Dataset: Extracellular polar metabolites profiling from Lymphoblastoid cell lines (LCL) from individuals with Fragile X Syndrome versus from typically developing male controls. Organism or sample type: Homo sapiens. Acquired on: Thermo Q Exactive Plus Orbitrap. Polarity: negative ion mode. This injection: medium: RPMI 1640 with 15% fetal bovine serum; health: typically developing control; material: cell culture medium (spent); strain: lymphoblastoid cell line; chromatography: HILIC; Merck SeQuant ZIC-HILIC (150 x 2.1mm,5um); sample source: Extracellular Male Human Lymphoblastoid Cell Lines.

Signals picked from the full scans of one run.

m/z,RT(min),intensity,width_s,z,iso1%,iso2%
89.023,9.72,1.7e6,11,-,-,-
180.059,9.72,1.1e6,7,-,-,-
78.958,9.74,2.3e7,11,-,-,-
96.968,9.76,3.6e7,10,-,-,-
116.927,9.76,1.1e6,7,-,-,-
179.055,9.79,2.2e7,16,1,7,1
161.045,9.79,1.8e6,14,1,8,-
261.007,9.79,1.2e6,13,-,-,-
314.906,9.79,5.8e5,34,-,-,-
325.184,9.83,5.6e5,32,1,19,-
196.894,9.86,1.3e7,23,-,-,-
178.883,9.86,4.0e6,23,-,-,-
194.900,9.86,6.7e5,22,-,-,-
106.040,9.88,4.4e6,9,-,-,-
197.894,9.88,1.4e6,23,1,13,-
131.035,9.88,8.3e5,6,-,-,-
157.051,9.88,5.9e5,6,-,-,-
121.051,9.88,5.1e5,6,-,-,-
130.040,9.88,4.9e5,6,-,-,-
96.968,9.91,1.4e7,14,-,-,-
78.958,9.98,6.1e6,16,-,-,-
296.820,10.00,7.4e5,29,1,21,-
107.035,10.03,1.8e6,14,-,-,-
109.039,10.03,1.0e6,81,-,-,-
78.958,10.29,2.5e6,9,-,-,-
199.969,10.39,2.0e6,17,1,4,8
80.964,10.41,5.4e5,28,-,-,-
145.051,10.53,7.7e5,51,1,9,5
194.905,10.58,2.1e6,36,-,-,-
96.959,10.68,2.7e6,6,-,-,-
98.955,10.75,8.6e5,6,-,-,-
107.035,10.82,1.9e6,39,1,5,-
216.909,10.82,1.4e6,22,-,-,-
78.958,10.82,1.0e6,17,-,-,-
132.056,10.82,9.4e5,45,1,8,-
131.035,10.82,6.0e5,39,1,7,-
91.029,10.82,5.6e5,12,-,-,-
96.959,10.85,5.7e7,7,-,-,-
196.885,10.85,2.3e6,20,-,-,-
89.023,10.85,1.1e6,38,1,5,-
259.839,10.87,3.7e6,16,-,-,-
134.893,10.87,2.8e6,23,-,-,-
130.086,10.87,1.3e6,4,-,-,-
136.890,10.87,9.0e5,15,-,-,-
98.963,10.87,5.2e5,15,-,-,-
138.970,10.87,5.0e5,17,-,-,-
260.839,10.87,4.7e5,16,1,12,11
194.927,10.90,1.3e7,16,1,0,9
98.954,10.90,2.7e6,10,-,-,-
107.035,10.90,1.2e6,6,-,-,-
97.958,10.90,4.8e5,10,-,-,-
216.981,10.92,1.2e6,20,1,8,6
93.033,10.92,7.1e5,12,-,-,-
80.964,10.95,5.0e5,12,-,-,-
96.959,10.97,5.2e7,7,-,-,-
107.035,10.97,1.1e6,4,-,-,-
89.023,10.97,9.9e5,20,-,-,-
173.008,10.99,2.5e6,13,1,7,2
129.018,10.99,1.6e6,13,1,6,-
136.890,10.99,7.0e5,9,-,-,-
83.024,10.99,6.3e5,44,-,-,-
85.028,11.02,7.0e5,10,1,5,-
191.019,11.07,6.4e6,19,1,7,2
107.035,11.07,1.4e6,12,-,-,-
111.008,11.07,1.0e6,15,1,6,-
132.056,11.07,6.9e5,6,-,-,-
78.958,11.19,8.5e5,12,-,-,-
94.979,11.24,2.2e6,83,-,-,-
132.056,11.24,7.6e5,9,-,-,-
78.958,11.31,7.4e5,12,-,-,-
93.033,11.36,6.3e5,28,-,-,-
80.964,11.41,5.0e5,15,-,-,-
131.081,11.55,1.5e7,17,1,6,-
109.039,11.58,7.9e5,28,-,-,-
83.024,11.58,5.6e5,19,-,-,-
130.086,11.63,7.9e5,12,-,-,-
107.035,11.67,1.6e6,29,-,-,-
131.035,11.67,5.2e5,6,1,5,-
80.964,11.67,4.7e5,12,-,-,-
89.023,11.72,8.7e5,45,-,-,-
94.979,11.75,3.1e6,31,-,-,-
109.039,11.92,1.1e6,10,-,-,-
83.024,11.92,7.0e5,10,-,-,-
94.979,11.94,3.3e6,15,-,-,-
107.035,11.94,1.8e6,29,-,-,-
78.958,11.97,5.5e5,7,-,-,-
130.086,12.02,1.6e6,42,1,7,-
94.979,12.14,3.6e6,7,-,-,-
78.958,12.14,5.3e5,12,-,-,-
134.893,12.19,6.4e5,50,-,-,-
94.979,12.24,3.4e6,6,-,-,-
80.964,12.24,4.9e5,20,-,-,-
131.081,12.36,7.2e5,6,-,-,-
94.979,12.38,3.6e6,6,-,-,-
132.056,12.45,7.7e5,70,-,-,-
91.029,12.45,4.8e5,16,-,-,-
83.024,12.53,6.6e5,13,-,-,-
109.039,12.55,9.1e5,87,1,6,-
131.081,12.55,6.2e5,16,-,-,-
80.964,12.58,5.1e5,12,-,-,-
130.086,12.60,7.6e5,13,-,-,-
145.097,12.62,9.6e6,19,1,7,-
94.979,12.65,3.9e6,6,-,-,-
83.024,12.67,5.0e5,12,1,6,-
107.035,12.70,1.5e6,9,-,-,-
134.894,12.74,6.7e5,15,-,-,-
107.035,12.84,1.4e6,13,-,-,-
83.024,12.84,6.8e5,10,-,-,-
94.979,12.87,4.0e6,13,-,-,-
130.086,12.87,7.5e5,7,-,-,-
130.086,12.99,7.2e5,14,-,-,-
107.035,13.03,1.5e6,9,-,-,-
156.077,13.06,6.4e5,16,-,-,-
369.198,13.06,1.1e6,23,-,-,-
521.328,13.06,6.5e5,16,1,21,3
173.103,13.11,2.3e7,20,1,7,-
131.081,13.11,6.5e6,20,-,-,-
107.035,13.13,7.2e5,4,-,-,-
94.979,13.20,4.0e6,12,-,-,-
134.893,13.20,5.3e5,6,-,-,-
130.086,13.23,7.4e5,9,-,-,-
130.086,13.47,6.2e5,9,-,-,-
83.024,13.52,5.9e5,6,1,3,-
91.029,13.52,4.7e5,10,-,-,-
94.979,13.54,3.8e6,12,-,-,-
134.894,13.66,5.9e5,35,-,-,-
94.979,13.71,3.9e6,6,-,-,-
106.040,13.71,3.5e6,25,1,6,2
107.035,13.71,2.0e6,25,1,4,-
109.039,13.71,1.2e6,10,-,-,-
132.056,13.71,8.4e5,26,-,-,-
83.024,13.71,7.9e5,20,-,-,-
145.051,13.71,7.8e5,15,1,7,5
131.035,13.71,6.0e5,25,1,7,23
122.035,13.71,5.5e5,25,1,6,-
91.029,13.71,5.4e5,15,1,5,-
148.051,13.71,5.1e5,25,-,-,-
130.086,13.76,7.0e5,15,-,-,-
94.979,13.91,4.0e6,7,-,-,-
80.964,14.05,4.7e5,12,-,-,-
109.039,14.08,1.1e6,32,-,-,-
91.029,14.08,4.8e5,6,-,-,-
130.086,14.10,6.4e5,15,-,-,-
94.979,14.15,3.8e6,6,-,-,-
107.035,14.22,1.7e6,16,-,-,-
131.035,14.22,4.8e5,15,-,-,-
94.979,14.25,3.8e6,6,-,-,-
94.979,14.32,4.0e6,6,-,-,-
83.024,14.34,6.7e5,16,-,-,-
130.086,14.34,5.7e5,9,-,-,-
130.086,14.49,5.2e5,15,-,-,-
83.024,14.76,6.1e5,6,-,-,-
132.056,14.78,5.6e5,10,-,-,-
130.086,14.86,5.7e5,9,-,-,-
94.979,14.93,4.0e6,12,-,-,-
130.086,14.95,5.3e5,6,-,-,-
94.979,15.12,4.0e6,7,-,-,-
109.039,15.12,9.3e5,42,-,-,-
83.024,15.15,6.7e5,7,-,-,-
80.964,15.25,4.8e5,22,-,-,-
94.979,15.27,4.0e6,9,-,-,-
130.086,15.27,8.7e5,15,1,6,-
83.024,15.27,6.7e5,9,-,-,-
83.024,15.37,8.2e5,20,-,-,-
91.029,15.37,5.0e5,23,-,-,-
106.040,15.39,3.2e6,20,-,-,-
107.035,15.39,1.9e6,22,1,4,-
145.051,15.39,8.5e5,20,1,7,8
131.035,15.39,6.1e5,22,-,-,-
94.979,15.44,3.9e6,6,-,-,-
94.979,15.59,3.9e6,9,-,-,-
109.039,15.64,1.2e6,15,-,-,-
91.029,15.64,5.0e5,7,-,-,-
80.964,15.69,4.8e5,13,-,-,-
130.086,15.71,5.0e5,16,-,-,-
83.024,15.73,6.5e5,15,-,-,-
94.979,15.86,3.8e6,4,-,-,-
109.039,15.93,1.4e6,32,-,-,-
83.024,15.93,8.6e5,10,-,-,-
91.029,15.93,6.1e5,16,-,-,-
130.086,16.00,5.1e5,4,-,-,-
94.979,16.03,3.5e6,4,-,-,-
83.024,16.29,6.8e5,20,-,-,-
